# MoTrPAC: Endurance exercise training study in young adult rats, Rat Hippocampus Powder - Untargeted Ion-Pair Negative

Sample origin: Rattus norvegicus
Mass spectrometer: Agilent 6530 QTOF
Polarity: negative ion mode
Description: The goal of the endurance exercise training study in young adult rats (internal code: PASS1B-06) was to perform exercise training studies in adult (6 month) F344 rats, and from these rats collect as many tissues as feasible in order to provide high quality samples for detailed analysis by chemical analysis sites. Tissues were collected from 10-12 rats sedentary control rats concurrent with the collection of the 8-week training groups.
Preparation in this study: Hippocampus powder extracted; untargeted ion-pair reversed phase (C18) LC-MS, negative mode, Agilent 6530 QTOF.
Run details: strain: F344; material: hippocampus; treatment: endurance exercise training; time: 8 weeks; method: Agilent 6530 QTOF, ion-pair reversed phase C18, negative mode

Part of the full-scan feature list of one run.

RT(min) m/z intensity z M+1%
7.13 347.104 3.4e3 1 28
7.13 1032.193 2.5e3 - -
7.13 577.121 1.6e3 - -
7.13 991.165 1.5e3 - -
7.13 985.137 1.5e3 - -
7.13 341.005 1.2e3 - -
7.13 916.033 1.1e3 - -
7.13 1108.113 1.0e3 - -
7.15 906.134 3.5e3 1 45
7.15 328.936 3.5e3 - -
7.15 459.031 2.0e3 - -
7.15 894.050 1.8e3 - -
7.15 818.058 1.7e3 - -
7.15 1086.136 1.6e3 - -
7.15 798.026 1.2e3 - -
7.15 812.040 1.2e3 - -
7.15 826.109 1.1e3 - -
7.16 832.099 3.2e3 1 30
7.16 763.030 3.1e3 1 47
7.16 652.045 1.8e3 - -
7.16 1065.128 1.6e3 - -
7.16 408.012 1.3e3 - -
7.16 809.155 1.2e3 - -
7.16 699.080 1.1e3 - -
7.16 696.010 9.2e2 - -
7.18 468.129 3.2e3 1 32
7.18 864.124 2.6e3 - -
7.18 563.038 1.6e3 - -
7.18 826.104 1.3e3 - -
7.18 962.590 1.0e3 - -
7.18 1072.135 9.8e2 - -
7.18 326.990 9.0e2 - -
7.18 577.030 8.9e2 - -
7.20 638.025 3.4e3 1 45
7.20 601.078 2.9e3 2 43
7.20 982.150 2.0e3 1 42
7.20 954.613 1.8e3 2 116
7.20 578.026 1.5e3 - -
7.20 880.031 1.4e3 - -
7.20 196.895 1.0e3 - -
